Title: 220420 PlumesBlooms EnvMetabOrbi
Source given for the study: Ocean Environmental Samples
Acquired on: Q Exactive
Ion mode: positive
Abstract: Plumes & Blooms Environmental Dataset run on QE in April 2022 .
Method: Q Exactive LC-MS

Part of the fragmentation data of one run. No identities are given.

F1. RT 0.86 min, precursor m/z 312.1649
85.0284:62
97.0284:77
127.0394:75
133.1013:50
205.0868:42
248.0901:52
250.0709:47
252.0856:65
266.1376:82
267.1349:53
294.0653:41
294.0971:77
294.1337:45
295.1271:100

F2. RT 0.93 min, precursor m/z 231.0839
84.0445:2
84.0810:2
86.0966:3
93.0699:2
95.0492:2
111.0439:3
126.0550:2
128.0706:2
132.0656:2
139.0756:2
153.0548:2
199.0582:2
213.1257:2
231.0842:100

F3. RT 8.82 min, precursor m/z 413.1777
79.0544:60
81.0700:51
91.0543:77
95.0494:52
105.0700:73
107.0856:54
119.0856:100
121.1012:53
131.0856:53
133.1015:52
145.1012:49
157.1012:62
199.0753:65
395.2246:48

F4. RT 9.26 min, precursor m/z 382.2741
95.0856:50
107.0856:58
133.1013:49
157.1012:45
287.1638:51
315.1583:42
319.1900:54
329.1741:60
329.2117:51
333.1691:68
347.1841:87
347.2222:65
365.1957:90
382.2758:100
